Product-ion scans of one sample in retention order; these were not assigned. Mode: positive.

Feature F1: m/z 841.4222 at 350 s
M/Z = 111.044,121.063,149.093,201.109,202.113,273.169,369.147,423.190,441.210,495.259,623.303,641.310,837.457,841.417
abundance = 36,30,29,59,35,28,41,46,57,34,62,30,34,999

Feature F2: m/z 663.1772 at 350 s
M/Z = 147.115,157.091,167.109,181.118,228.124,273.180,337.052,337.103,338.108,365.136,467.358,473.335,626.424,659.347
abundance = 47,53,76,76,62,49,53,999,174,145,53,60,54,54

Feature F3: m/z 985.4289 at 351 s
M/Z = 121.062,129.071,147.116,155.087,235.146,304.215,363.229,461.267,565.276,566.273,625.296,745.333,982.484,985.424
abundance = 72,70,72,77,75,75,178,79,101,88,160,75,81,999

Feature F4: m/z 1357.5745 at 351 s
M/Z = 179.082,221.131,1117.483,1118.487,1177.491,1178.494,1180.517,1237.522,1238.534,1297.548,1298.551,1299.557,1353.616,1357.571
abundance = 87,74,126,69,160,102,71,272,182,320,195,84,95,999

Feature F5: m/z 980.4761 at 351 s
M/Z = 131.084,141.063,145.100,171.113,225.167,303.207,543.294,603.320,663.340,672.444,685.318,903.427,904.429,980.470
abundance = 206,155,210,180,151,222,260,160,180,155,214,227,323,999

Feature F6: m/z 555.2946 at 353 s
M/Z = 105.070,155.010,261.107,313.274,314.269,315.164,317.062,337.155,393.233,401.289,537.280,539.439,553.286,553.340
abundance = 122,184,265,999,147,159,143,151,302,204,130,143,139,159

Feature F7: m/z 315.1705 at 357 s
M/Z = 105.033,149.059,150.063,175.011,177.089,313.163,315.168
abundance = 128,999,78,62,179,54,350

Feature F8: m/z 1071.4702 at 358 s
M/Z = 167.084,195.117,235.146,329.218,389.248,449.281,591.290,699.442,711.335,712.378,771.352,951.418,1067.495,1071.460
abundance = 62,59,62,76,92,70,81,71,107,59,64,87,116,999

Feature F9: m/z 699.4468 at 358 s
M/Z = 105.031,111.044,163.073,231.052,234.148,343.153,365.131,383.115,493.330,681.429,696.449,697.397,697.433,699.443
abundance = 145,138,124,107,93,97,97,118,135,124,190,107,159,999

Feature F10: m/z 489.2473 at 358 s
M/Z = 125.092,128.063,209.051,220.168,227.123,275.129,310.266,311.279,433.292,450.293,463.263,473.278,474.280,489.243
abundance = 76,76,73,76,82,76,73,73,98,76,79,221,76,999

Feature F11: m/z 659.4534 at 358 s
M/Z = 133.101,147.080,211.112,239.139,318.244,365.134,366.138,455.332,470.344,605.439,623.427,624.433,641.429,642.364
abundance = 95,107,102,100,87,999,311,90,92,90,232,120,224,90

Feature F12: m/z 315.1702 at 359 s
M/Z = 101.059,105.032,149.058,150.062,153.090,177.090,183.099,225.146,279.227,281.097,295.229,313.167,315.166
abundance = 41,212,999,67,44,192,62,41,103,44,68,85,227

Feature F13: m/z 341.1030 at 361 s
M/Z = 105.032,106.035,119.087,163.074,164.079,263.208,323.225,339.103
abundance = 903,59,42,999,129,42,47,47

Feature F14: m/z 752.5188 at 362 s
M/Z = 109.062,119.085,121.061,193.001,199.114,215.135,229.101,362.126,365.139,436.758,735.485,736.480,749.417,752.515
abundance = 83,121,83,72,80,80,80,144,72,75,132,110,119,999

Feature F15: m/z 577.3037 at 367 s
M/Z = 101.058,105.033,111.044,114.098,123.043,177.090,178.094,255.158,257.067,365.133,377.193,378.201,401.215,577.299
abundance = 39,244,138,38,85,696,122,45,34,55,118,53,57,999

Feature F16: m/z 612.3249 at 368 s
M/Z = 105.033,177.090,178.093,201.109,273.168,317.132,377.192,378.198,401.217,402.219,473.273,577.300,595.310,612.332
abundance = 316,999,212,131,455,338,502,140,461,125,130,196,206,155

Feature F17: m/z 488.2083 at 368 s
M/Z = 105.033,177.089,226.085,256.111,257.069,275.078,317.132,318.133,320.136,329.127,338.045,385.114,457.173,458.174
abundance = 115,113,59,61,123,256,999,189,250,60,103,123,273,118

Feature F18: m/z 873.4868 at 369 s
M/Z = 111.043,129.053,165.089,201.110,202.113,255.164,273.170,395.205,413.720,461.271,465.722,473.273,530.282,873.482
abundance = 409,186,161,363,186,132,153,124,116,120,173,161,120,999

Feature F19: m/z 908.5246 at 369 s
M/Z = 101.061,111.043,201.110,273.169,274.172,401.218,441.203,473.279,601.324,602.313,801.425,873.483,874.479,908.521
abundance = 337,693,999,772,178,212,197,310,197,201,291,454,238,995

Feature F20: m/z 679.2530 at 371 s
M/Z = 337.104,338.105,365.134,366.139
abundance = 402,121,999,268

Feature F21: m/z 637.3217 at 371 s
M/Z = 105.068,121.098,147.099,184.075,203.061,337.103,339.196,363.202,365.132,491.252,617.350,618.367,635.372,637.318
abundance = 47,45,41,78,38,81,64,42,159,42,40,41,56,999

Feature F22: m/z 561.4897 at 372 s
M/Z = 95.084,135.118,137.135,188.108,200.787,292.208,308.259,365.135,389.718,489.271,507.515,525.366,543.487,561.487
abundance = 54,56,41,52,40,40,40,54,43,50,46,44,43,999

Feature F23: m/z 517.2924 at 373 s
M/Z = 109.102,185.061,213.109,227.130,245.137,256.004,279.170,311.260,313.157,481.349,482.353,500.359,515.375,517.290
abundance = 61,31,80,90,54,34,36,41,49,105,35,42,60,999

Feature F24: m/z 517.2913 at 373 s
M/Z = 111.043,207.172,227.125,245.135,311.254,313.163,377.311,399.200,481.350,482.350,483.336,499.359,515.370,517.287
abundance = 77,41,108,66,42,38,38,38,98,43,41,63,54,999

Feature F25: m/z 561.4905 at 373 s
M/Z = 107.083,161.119,167.104,193.082,245.137,245.224,246.084,261.101,301.221,385.366,413.711,527.356,559.327,561.487
abundance = 60,60,55,60,84,80,77,66,64,66,58,75,60,999

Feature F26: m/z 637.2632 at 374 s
M/Z = 128.065,147.113,149.026,193.104,263.159,337.102,365.130,373.200,451.316,591.542,634.284,635.401,635.446,637.262
abundance = 89,111,108,92,115,108,165,92,105,89,105,115,127,999

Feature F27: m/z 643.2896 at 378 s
M/Z = 365.135,366.139,367.243
abundance = 999,222,120

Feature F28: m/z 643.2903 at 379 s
M/Z = 107.082,365.136,366.136,367.143,367.244,368.260,436.322,437.339,451.283,467.324,628.425,640.392,641.380,641.422
abundance = 70,999,288,100,270,79,121,93,86,84,98,91,84,72

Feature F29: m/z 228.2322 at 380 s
M/Z = 105.032,109.096,130.125,141.017,145.929,149.058,163.945,177.108,183.946,186.106,195.112,205.098,226.092,228.232
abundance = 132,59,70,52,61,136,64,64,54,84,54,64,82,999

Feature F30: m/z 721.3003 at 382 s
M/Z = 105.032,111.044,129.054,177.090,178.094,201.111,365.134,366.140,377.194,379.149,380.152,401.217,529.260,577.296
abundance = 269,121,95,549,90,269,628,134,232,999,306,549,115,310

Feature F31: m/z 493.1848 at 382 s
M/Z = 109.100,118.063,175.103,231.115,231.170,322.184,338.698,363.183,375.212,434.070,443.754,455.350,491.294,493.181
abundance = 89,73,73,73,73,86,80,83,76,76,89,76,86,999

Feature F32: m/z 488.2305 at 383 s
M/Z = 105.034,105.070,136.126,149.059,149.134,153.088,178.092,252.100,349.165,419.176,425.182,485.334,486.344,488.229
abundance = 999,250,260,440,280,429,359,310,939,320,280,569,280,549

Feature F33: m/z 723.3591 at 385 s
M/Z = 111.043,177.089,184.070,201.111,227.128,365.135,366.136,377.192,379.150,380.152,401.220,505.236,577.294,705.470
abundance = 176,292,349,182,190,891,284,221,999,335,119,139,162,142

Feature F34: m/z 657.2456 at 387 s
M/Z = 105.033,106.036,107.084,177.091,178.093,281.150,313.158,365.135,366.141,380.197,453.334,469.330,621.414,657.242
abundance = 267,69,63,97,97,77,83,109,87,73,99,77,63,999

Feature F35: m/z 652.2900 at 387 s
M/Z = 105.033,123.045,177.090,266.128,266.174,313.166,337.103,338.107,377.193,378.203,449.312,633.377,649.426,650.441
abundance = 149,81,786,73,66,121,999,369,167,121,78,83,164,91

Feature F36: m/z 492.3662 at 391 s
M/Z = 221.135,392.755,483.848,484.351,484.851,485.352,486.329,486.825,489.361,490.253,490.309,490.376,490.806,492.362
abundance = 96,112,999,529,216,163,430,158,115,88,144,99,158,970

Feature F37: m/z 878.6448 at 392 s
M/Z = 129.070,251.109,265.166,299.199,327.253,529.353,602.428,719.388,723.351,835.360,861.616,862.623,876.468,878.639
abundance = 37,27,25,27,26,31,30,26,26,26,76,42,43,999

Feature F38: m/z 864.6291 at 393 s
M/Z = 124.999,133.087,184.070,239.148,241.172,509.382,537.329,550.688,679.401,777.466,847.596,861.613,862.618,864.622
abundance = 66,97,56,59,56,66,72,59,59,56,140,81,72,999

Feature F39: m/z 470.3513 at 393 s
M/Z = 133.085,154.088,283.169,370.735,371.230,451.362,454.353,461.836,462.335,464.312,468.300,468.351,468.391,470.349
abundance = 217,176,203,335,166,234,196,999,691,417,240,163,369,850

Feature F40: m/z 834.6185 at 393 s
M/Z = 183.205,184.076,221.138,271.263,291.220,309.186,427.147,428.146,441.277,512.771,635.382,817.585,818.588,834.614
abundance = 26,24,21,29,17,20,55,27,27,19,27,58,37,999

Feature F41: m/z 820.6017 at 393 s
M/Z = 133.089,177.116,227.233,243.171,257.248,353.209,495.368,508.351,667.412,803.573,804.581,817.586,818.591,820.597
abundance = 51,86,37,38,62,38,38,39,42,199,45,44,66,999

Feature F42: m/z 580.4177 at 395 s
M/Z = 133.085,261.106,267.159,361.131,459.199,529.871,530.356,571.900,572.402,572.900,574.379,577.318,577.422,580.414
abundance = 93,85,53,152,66,52,56,217,139,53,52,85,93,999

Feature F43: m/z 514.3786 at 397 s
M/Z = 133.084,177.108,406.247,414.758,417.241,495.384,505.862,506.365,506.872,508.341,508.840,509.342,512.413,514.373
abundance = 147,112,76,111,126,135,679,291,79,174,103,87,347,999

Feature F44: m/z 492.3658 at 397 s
M/Z = 102.067,133.084,232.129,384.231,392.746,393.253,395.224,483.849,484.351,484.850,486.327,486.826,489.361,492.362
abundance = 77,128,56,112,179,75,112,862,520,127,373,246,66,999

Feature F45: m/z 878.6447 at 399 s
M/Z = 117.092,133.085,227.238,289.174,397.247,648.386,679.402,781.524,783.534,796.535,861.607,862.626,875.646,878.641
abundance = 21,17,13,15,16,13,13,13,16,16,68,28,14,999

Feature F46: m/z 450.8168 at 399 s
M/Z = 133.084,177.111,340.206,348.721,351.199,351.705,362.219,439.824,440.322,442.301,442.803,448.335,448.837,450.813
abundance = 144,128,267,186,386,123,168,511,506,721,314,254,267,999

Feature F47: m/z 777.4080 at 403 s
M/Z = 105.033,111.043,123.041,177.090,178.092,183.213,377.196,384.237,417.183,577.292,707.485,773.559,774.548,777.407
abundance = 202,118,88,326,90,58,156,56,72,66,91,81,175,999

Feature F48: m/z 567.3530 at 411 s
M/Z = 133.085,177.114,183.207,221.137,265.163,271.261,315.286,327.201,371.227,553.430,554.433,567.347
abundance = 235,116,52,63,58,62,63,44,347,999,146,268

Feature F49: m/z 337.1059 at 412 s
M/Z = 98.103,105.031,133.081,150.994,167.114,243.159,249.967,263.085,274.256,320.263,326.168,335.260,337.104
abundance = 48,40,42,42,46,59,48,46,40,42,38,81,999

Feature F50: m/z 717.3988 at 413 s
M/Z = 111.042,201.109,262.222,271.202,397.219,401.218,442.210,495.253,513.265,514.277,532.322,578.252,715.434,717.396
abundance = 103,122,80,85,65,78,65,116,266,70,63,87,72,999

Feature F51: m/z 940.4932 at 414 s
M/Z = 105.034,111.043,129.054,177.089,201.111,377.192,383.204,401.215,402.228,529.270,623.298,745.332,923.470,940.491
abundance = 282,186,202,637,525,241,140,243,153,166,155,145,285,999

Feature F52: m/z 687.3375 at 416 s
M/Z = 107.085,133.091,227.127,255.230,355.280,365.133,415.229,481.347,482.353,503.339,651.444,685.461,685.505,687.335
abundance = 93,72,135,262,162,93,119,77,93,74,77,87,130,999

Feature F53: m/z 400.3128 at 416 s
M/Z = 105.033,177.090,178.093,400.311
abundance = 181,459,58,999

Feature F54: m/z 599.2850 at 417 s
M/Z = 117.088,133.086,177.087,177.111,223.057,255.228,256.223,311.250,365.137,402.223,415.252,581.390,597.456,599.282
abundance = 50,63,51,52,35,71,55,58,46,36,36,39,110,999

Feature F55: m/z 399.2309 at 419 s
M/Z = 105.032,123.042,177.090,178.091,187.025,201.111,215.199,217.081,220.088,239.242,278.128,329.213,396.280,399.229
abundance = 458,88,999,90,49,59,49,44,46,46,49,47,53,53

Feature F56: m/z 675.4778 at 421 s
M/Z = 184.073,265.159,337.104,338.105,343.147,347.257,365.134,366.138,369.228,407.331,419.343,673.346,673.537,675.477
abundance = 100,68,511,55,55,61,999,108,51,50,46,71,65,438

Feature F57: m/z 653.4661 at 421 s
M/Z = 102.065,311.254,337.104,338.108,339.107,365.134,366.138,483.360,633.457,644.955,651.313,651.400,651.442,653.462
abundance = 82,57,761,340,70,213,70,80,55,63,72,57,66,999

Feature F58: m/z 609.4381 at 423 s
M/Z = 105.031,133.084,163.074,164.078,177.094,221.117,295.154,311.255,395.364,531.387,600.924,601.423,607.409,609.436
abundance = 149,86,474,81,68,123,60,99,231,83,68,106,59,999

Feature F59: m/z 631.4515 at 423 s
M/Z = 261.109,262.113,287.086,337.102,409.125,410.128,507.198,508.203,629.234,631.449
abundance = 372,50,42,55,250,61,98,43,999,108

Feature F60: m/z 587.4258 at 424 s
M/Z = 131.071,133.084,134.088,144.077,177.117,219.131,297.143,422.247,578.910,579.414,579.923,581.385,581.884,587.424
abundance = 32,101,36,23,44,23,22,23,78,58,21,43,38,999

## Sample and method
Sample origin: Homo sapiens
MS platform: maXis
Preparation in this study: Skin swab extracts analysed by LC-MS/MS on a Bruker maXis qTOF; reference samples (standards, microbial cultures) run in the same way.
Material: skin swab
Dataset: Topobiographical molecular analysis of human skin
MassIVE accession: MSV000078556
